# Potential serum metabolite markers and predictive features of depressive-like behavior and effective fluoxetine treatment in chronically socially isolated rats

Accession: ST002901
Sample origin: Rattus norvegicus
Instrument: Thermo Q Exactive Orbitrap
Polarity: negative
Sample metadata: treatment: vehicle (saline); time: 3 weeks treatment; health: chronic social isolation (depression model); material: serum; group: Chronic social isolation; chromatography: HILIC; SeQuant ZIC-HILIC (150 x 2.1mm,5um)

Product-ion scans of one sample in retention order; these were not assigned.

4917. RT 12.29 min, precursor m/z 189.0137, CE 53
m/z	Relative intensity [%]
61.988	100
67.980	4
82.093	5
104.036	7

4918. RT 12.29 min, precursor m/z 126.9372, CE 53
m/z	Relative intensity [%]
53.896	44
59.471	44
82.348	46
82.947	100
85.932	49
115.549	58

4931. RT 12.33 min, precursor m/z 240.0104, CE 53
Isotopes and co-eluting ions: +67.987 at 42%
m/z	Relative intensity [%]
91.100	100
128.087	99
177.462	93
221.659	94

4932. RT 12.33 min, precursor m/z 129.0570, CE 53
m/z	Relative intensity [%]
76.067	90
76.080	90
87.681	89
90.501	100

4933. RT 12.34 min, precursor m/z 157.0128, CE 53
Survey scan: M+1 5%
m/z	Relative intensity [%]
56.893	10
80.072	10
89.025	100
91.973	10
94.883	12

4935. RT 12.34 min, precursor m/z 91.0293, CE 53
m/z	Relative intensity [%]
61.350	41
62.336	30
62.787	29
65.047	32
69.069	36
74.759	34
91.030	100

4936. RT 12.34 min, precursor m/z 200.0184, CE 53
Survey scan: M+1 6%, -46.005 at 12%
m/z	Relative intensity [%]
57.393	22
64.177	25
69.318	27
80.894	25
88.041	44
88.511	30
132.032	100

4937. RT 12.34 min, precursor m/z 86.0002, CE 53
m/z	Relative intensity [%]
62.834	20
86.000	100

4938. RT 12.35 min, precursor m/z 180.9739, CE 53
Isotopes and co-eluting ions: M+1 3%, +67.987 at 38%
m/z	Relative intensity [%]
54.017	89
55.556	84
72.211	90
79.956	86
106.484	100
166.516	95

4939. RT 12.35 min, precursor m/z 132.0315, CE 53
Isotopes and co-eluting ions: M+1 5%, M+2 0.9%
m/z	Relative intensity [%]
56.203	27
56.745	29
63.709	34
72.017	42
89.045	100
102.148	35
102.279	34
109.342	33

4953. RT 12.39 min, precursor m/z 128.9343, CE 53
m/z	Relative intensity [%]
51.229	86
52.154	79
53.112	84
75.930	98
76.044	89
84.944	100

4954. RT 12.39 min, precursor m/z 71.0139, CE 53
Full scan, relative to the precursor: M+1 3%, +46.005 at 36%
m/z	Relative intensity [%]
69.548	40
71.014	100

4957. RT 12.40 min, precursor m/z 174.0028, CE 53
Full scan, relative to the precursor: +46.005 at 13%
m/z	Relative intensity [%]
50.077	5
51.070	6
61.988	100
67.895	6

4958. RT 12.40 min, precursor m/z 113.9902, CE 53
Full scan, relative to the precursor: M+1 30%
m/z	Relative intensity [%]
52.270	80
71.771	96
77.302	88
106.843	98
109.210	100

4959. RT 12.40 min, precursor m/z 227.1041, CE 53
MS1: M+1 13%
m/z	Relative intensity [%]
58.979	57
155.083	94
159.023	64
227.105	100

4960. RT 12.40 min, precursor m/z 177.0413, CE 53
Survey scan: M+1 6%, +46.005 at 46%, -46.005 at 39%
m/z	Relative intensity [%]
51.553	66
59.013	100
59.248	60
59.524	67
64.155	82
72.845	69
110.207	87
117.776	96
129.668	84
152.800	86

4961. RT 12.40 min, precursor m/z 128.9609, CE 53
m/z	Relative intensity [%]
55.391	75
67.014	100
75.321	74
84.944	94
90.210	80
92.238	80
123.160	74

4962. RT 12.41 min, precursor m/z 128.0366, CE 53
m/z	Relative intensity [%]
56.867	25
57.724	25
68.963	29
72.482	26
95.769	31
128.037	100

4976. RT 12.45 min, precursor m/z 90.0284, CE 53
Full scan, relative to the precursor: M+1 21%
m/z	Relative intensity [%]
52.382	4
56.215	5
81.855	5
90.029	100

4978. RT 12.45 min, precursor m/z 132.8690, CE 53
m/z	Relative intensity [%]
55.998	8
71.916	9
105.048	11
132.869	100

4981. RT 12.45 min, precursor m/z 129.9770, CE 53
m/z	Relative intensity [%]
56.699	23
61.988	100
70.535	27
83.763	27

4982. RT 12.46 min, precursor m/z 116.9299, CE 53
m/z	Relative intensity [%]
54.813	38
63.721	34
89.422	41
91.975	48
97.157	44
99.927	100
116.930	82

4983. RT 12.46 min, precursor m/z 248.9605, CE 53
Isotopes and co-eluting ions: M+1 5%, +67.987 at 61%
m/z	Relative intensity [%]
52.923	73
58.904	81
77.984	71
128.326	100
136.782	82
173.596	79
212.716	82
228.653	85

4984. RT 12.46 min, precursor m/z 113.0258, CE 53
m/z	Relative intensity [%]
68.996	100
84.917	16
85.030	25
100.044	17

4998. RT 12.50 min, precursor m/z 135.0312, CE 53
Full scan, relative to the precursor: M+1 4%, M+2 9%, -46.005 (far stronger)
m/z	Relative intensity [%]
55.973	8
59.014	11
72.993	22
75.009	100
135.031	54

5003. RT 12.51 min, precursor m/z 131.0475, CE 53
m/z	Relative intensity [%]
66.051	65
85.066	87
114.020	100
131.047	84

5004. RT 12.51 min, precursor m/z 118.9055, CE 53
m/z	Relative intensity [%]
50.387	88
53.820	92
54.469	89
56.195	100
60.691	86
77.724	98

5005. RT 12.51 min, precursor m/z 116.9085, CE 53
m/z	Relative intensity [%]
79.995	24
86.069	24
99.927	100

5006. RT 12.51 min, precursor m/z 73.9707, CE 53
m/z	Relative intensity [%]
52.460	100

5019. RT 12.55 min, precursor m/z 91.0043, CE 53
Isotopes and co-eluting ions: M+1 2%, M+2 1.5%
m/z	Relative intensity [%]
77.760	100

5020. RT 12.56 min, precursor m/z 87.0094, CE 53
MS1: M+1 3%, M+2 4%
m/z	Relative intensity [%]
51.065	18
61.939	22
73.026	21
87.009	100

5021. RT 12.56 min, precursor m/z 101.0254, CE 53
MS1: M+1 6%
m/z	Relative intensity [%]
59.014	100
65.283	43
71.728	41
73.030	55
86.126	38
95.437	37

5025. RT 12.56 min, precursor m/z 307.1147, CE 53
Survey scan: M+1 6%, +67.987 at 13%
m/z	Relative intensity [%]
55.318	45
68.742	54
74.135	47
83.145	54
145.063	100
152.125	68
232.179	69

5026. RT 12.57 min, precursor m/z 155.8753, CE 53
m/z	Relative intensity [%]
53.016	17
57.976	100
59.242	16
65.237	18
91.605	19
155.876	23

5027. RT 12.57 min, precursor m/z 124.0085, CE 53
m/z	Relative intensity [%]
61.217	13
73.349	14
79.958	100
88.080	16
91.334	12
124.008	32

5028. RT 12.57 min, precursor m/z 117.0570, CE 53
m/z	Relative intensity [%]
62.773	66
73.030	100
76.464	82
77.746	65
80.568	70
81.920	69
93.321	68
108.819	70
110.262	72

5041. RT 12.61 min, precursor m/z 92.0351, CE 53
m/z	Relative intensity [%]
53.814	7
57.097	7
60.000	8
65.712	7
71.543	7
74.697	7
92.035	100

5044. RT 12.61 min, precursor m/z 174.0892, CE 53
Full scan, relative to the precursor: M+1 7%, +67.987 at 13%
m/z	Relative intensity [%]
55.102	3
56.836	4
61.988	97
69.283	3
69.886	4
71.685	4
76.236	4
76.417	3
95.710	4
131.084	100

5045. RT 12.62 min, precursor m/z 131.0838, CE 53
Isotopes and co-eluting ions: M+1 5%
m/z	Relative intensity [%]
56.890	6
85.067	15
114.021	9
131.084	100

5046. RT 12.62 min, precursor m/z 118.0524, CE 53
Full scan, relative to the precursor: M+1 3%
m/z	Relative intensity [%]
50.031	18
72.009	65
74.025	100
83.019	20
118.053	39

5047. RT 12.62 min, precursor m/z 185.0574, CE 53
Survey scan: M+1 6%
m/z	Relative intensity [%]
82.030	77
85.042	53
91.975	63
141.068	100
172.128	35
185.059	51

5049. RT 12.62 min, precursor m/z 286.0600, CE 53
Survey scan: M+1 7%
m/z	Relative intensity [%]
58.979	9
79.958	100
80.966	10
91.977	10
124.009	50

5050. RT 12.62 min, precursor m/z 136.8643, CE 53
m/z	Relative intensity [%]
57.073	23
69.101	32
75.880	28
93.036	100
136.864	91

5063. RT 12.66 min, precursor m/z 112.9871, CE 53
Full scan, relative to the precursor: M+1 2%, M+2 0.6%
m/z	Relative intensity [%]
50.579	11
54.090	12
68.996	100
79.177	12
85.030	20
88.357	11
96.458	11

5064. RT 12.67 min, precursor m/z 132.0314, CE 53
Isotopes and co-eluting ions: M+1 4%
m/z	Relative intensity [%]
71.014	30
88.041	100
91.975	15
115.005	24
132.032	46

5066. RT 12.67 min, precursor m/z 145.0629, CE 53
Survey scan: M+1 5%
m/z	Relative intensity [%]
59.516	39
59.524	33
66.676	36
72.256	39
90.382	48
116.747	41
127.053	65
145.063	100

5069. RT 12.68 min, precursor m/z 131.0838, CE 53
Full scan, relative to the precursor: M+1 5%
m/z	Relative intensity [%]
71.014	17
88.041	100
91.974	12
115.005	26

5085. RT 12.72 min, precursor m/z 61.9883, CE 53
m/z	Relative intensity [%]
59.075	1
61.988	100

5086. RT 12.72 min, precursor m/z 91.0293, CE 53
m/z	Relative intensity [%]
51.465	16
56.568	17
59.173	17
69.680	21
82.226	19
82.423	21
91.030	100

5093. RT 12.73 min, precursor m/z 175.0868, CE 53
m/z	Relative intensity [%]
74.025	5
83.026	3
87.057	3
131.047	6
131.084	32
132.088	100

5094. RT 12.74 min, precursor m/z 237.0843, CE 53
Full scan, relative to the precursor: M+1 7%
m/z	Relative intensity [%]
61.942	23
61.988	100
91.974	34
110.610	26
125.335	26
149.705	27

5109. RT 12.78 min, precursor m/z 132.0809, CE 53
m/z	Relative intensity [%]
71.014	24
88.041	100

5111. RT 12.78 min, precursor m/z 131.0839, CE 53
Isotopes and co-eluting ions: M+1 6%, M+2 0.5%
m/z	Relative intensity [%]
71.014	60
72.993	21
111.859	11
115.005	100

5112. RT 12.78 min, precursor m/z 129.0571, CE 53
m/z	Relative intensity [%]
50.902	34
65.596	38
72.651	38
74.225	42
84.944	100
97.252	55

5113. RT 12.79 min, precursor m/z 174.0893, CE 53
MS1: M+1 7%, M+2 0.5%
m/z	Relative intensity [%]
58.095	12
64.144	12
70.705	12
74.282	13
75.222	13
78.461	12
126.291	13
131.084	39
132.087	24
133.090	100
153.284	15

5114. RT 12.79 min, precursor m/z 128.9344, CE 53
m/z	Relative intensity [%]
60.388	87
81.632	97
84.944	100

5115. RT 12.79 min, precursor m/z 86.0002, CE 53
m/z	Relative intensity [%]
58.991	20
74.282	26
79.599	26
86.000	100

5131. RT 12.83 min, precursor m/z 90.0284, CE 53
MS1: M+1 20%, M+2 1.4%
m/z	Relative intensity [%]
85.502	4
86.374	4
90.028	100

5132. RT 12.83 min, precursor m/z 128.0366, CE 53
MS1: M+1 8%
m/z	Relative intensity [%]
68.024	47
122.157	49
128.037	100

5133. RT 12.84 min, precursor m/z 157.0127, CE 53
m/z	Relative intensity [%]
68.475	23
84.695	23
89.025	100
107.680	29
113.209	26
117.722	25
122.796	23

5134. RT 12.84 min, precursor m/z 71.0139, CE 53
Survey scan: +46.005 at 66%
m/z	Relative intensity [%]
63.566	81
71.014	100

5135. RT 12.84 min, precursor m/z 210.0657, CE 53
m/z	Relative intensity [%]
52.407	77
52.735	70
68.136	81
91.321	80
91.974	100
194.303	93

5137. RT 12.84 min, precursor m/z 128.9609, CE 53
m/z	Relative intensity [%]
57.424	88
60.243	91
126.525	100

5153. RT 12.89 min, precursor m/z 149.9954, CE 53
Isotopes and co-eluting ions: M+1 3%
m/z	Relative intensity [%]
50.993	37
57.790	43
64.492	48
74.251	53
81.748	52
100.406	51
126.006	60
149.995	100

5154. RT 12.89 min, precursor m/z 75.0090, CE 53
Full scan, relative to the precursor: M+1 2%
m/z	Relative intensity [%]
73.075	5
75.009	100

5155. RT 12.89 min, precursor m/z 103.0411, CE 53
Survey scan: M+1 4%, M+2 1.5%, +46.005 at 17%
m/z	Relative intensity [%]
56.830	18
60.223	17
60.531	18
61.483	19
72.009	63
74.025	100
83.966	20
87.640	19

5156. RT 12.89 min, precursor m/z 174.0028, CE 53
m/z	Relative intensity [%]
61.988	24
131.084	100

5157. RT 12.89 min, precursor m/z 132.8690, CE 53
m/z	Relative intensity [%]
51.026	7
112.909	8
118.096	8
132.869	100

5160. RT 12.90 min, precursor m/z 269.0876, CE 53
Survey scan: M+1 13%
m/z	Relative intensity [%]
56.484	45
68.440	50
70.698	38
78.739	38
85.207	37
89.025	100
91.976	53
104.635	38
121.605	37
150.047	42
150.501	42
151.425	47

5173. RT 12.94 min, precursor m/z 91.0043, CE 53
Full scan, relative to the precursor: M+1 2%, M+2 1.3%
m/z	Relative intensity [%]
53.437	77
54.851	88
57.534	92
58.967	79
61.357	72
79.034	93
83.578	100

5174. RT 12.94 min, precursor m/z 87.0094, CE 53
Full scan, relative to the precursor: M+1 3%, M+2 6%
m/z	Relative intensity [%]
56.968	18
67.619	20
69.955	19
76.725	23
87.009	100

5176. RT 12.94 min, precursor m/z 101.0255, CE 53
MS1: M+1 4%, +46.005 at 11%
m/z	Relative intensity [%]
51.906	35
59.014	68
73.030	100
101.026	58

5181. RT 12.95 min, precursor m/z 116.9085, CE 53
m/z	Relative intensity [%]
73.030	73
91.977	59
97.872	40
99.927	100

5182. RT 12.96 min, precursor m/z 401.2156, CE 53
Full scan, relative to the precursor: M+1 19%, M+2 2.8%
m/z	Relative intensity [%]
66.091	22
91.973	25
131.084	80
188.861	24
194.102	22
218.100	26
332.784	26
349.763	27
401.215	100
